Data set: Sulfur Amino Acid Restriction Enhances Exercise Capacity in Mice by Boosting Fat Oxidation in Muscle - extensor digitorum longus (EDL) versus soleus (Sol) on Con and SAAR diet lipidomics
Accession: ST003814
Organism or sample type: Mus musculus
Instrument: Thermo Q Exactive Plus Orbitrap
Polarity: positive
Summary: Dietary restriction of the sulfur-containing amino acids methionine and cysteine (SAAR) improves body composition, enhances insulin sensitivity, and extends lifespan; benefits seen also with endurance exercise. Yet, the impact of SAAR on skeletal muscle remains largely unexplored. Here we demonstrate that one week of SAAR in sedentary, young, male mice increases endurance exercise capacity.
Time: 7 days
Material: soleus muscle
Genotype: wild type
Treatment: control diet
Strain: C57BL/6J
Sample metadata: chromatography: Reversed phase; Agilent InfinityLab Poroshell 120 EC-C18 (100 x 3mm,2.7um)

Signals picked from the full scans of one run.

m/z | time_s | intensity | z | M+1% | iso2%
804.718 | 536 | 5.1e4 | - | - | -
584.473 | 538 | 6.2e5 | 1 | 33 | -
273.221 | 538 | 3.7e5 | 1 | 21 | -
557.413 | 538 | 1.7e5 | 2 | 55 | -
901.626 | 538 | 6.4e4 | 2 | 92 | -
339.325 | 539 | 1.9e5 | 1 | 25 | -
323.294 | 539 | 1.6e5 | - | - | -
377.326 | 541 | 3.7e5 | 1 | 20 | -
399.308 | 541 | 2.0e5 | 1 | 19 | -
535.401 | 541 | 1.4e5 | 2 | 50 | -
476.431 | 541 | 9.9e4 | - | - | -
340.393 | 541 | 7.5e4 | - | - | -
464.431 | 541 | 7.0e4 | - | - | -
450.415 | 541 | 6.4e4 | - | - | -
422.384 | 541 | 6.3e4 | - | - | -
299.061 | 541 | 5.4e4 | - | - | -
582.207 | 542 | 6.0e5 | 1 | 45 | 21
537.150 | 542 | 4.4e5 | 1 | 36 | 28
636.254 | 542 | 3.5e5 | 1 | 48 | 23
355.070 | 542 | 3.1e5 | - | - | -
559.131 | 542 | 2.3e5 | 1 | 41 | -
519.139 | 542 | 2.1e5 | 1 | 33 | -
251.047 | 542 | 1.4e5 | - | - | -
449.287 | 542 | 1.3e5 | - | - | -
444.332 | 542 | 1.0e5 | - | - | -
614.194 | 542 | 1.0e5 | - | - | -
445.120 | 542 | 1.0e5 | - | - | -
558.169 | 542 | 8.4e4 | - | - | -
879.612 | 542 | 8.4e4 | 2 | 97 | -
595.202 | 542 | 7.3e4 | - | - | -
610.238 | 542 | 7.0e4 | - | - | -
704.436 | 542 | 6.9e4 | - | - | -
259.169 | 542 | 5.8e4 | - | - | -
298.274 | 542 | 5.8e4 | - | - | -
608.392 | 544 | 1.7e5 | 1 | 37 | -
857.599 | 544 | 1.2e5 | 2 | 83 | -
421.367 | 544 | 8.1e4 | - | - | -
464.313 | 545 | 1.3e5 | - | - | -
433.331 | 545 | 1.2e5 | - | - | -
513.387 | 545 | 1.2e5 | 2 | 58 | -
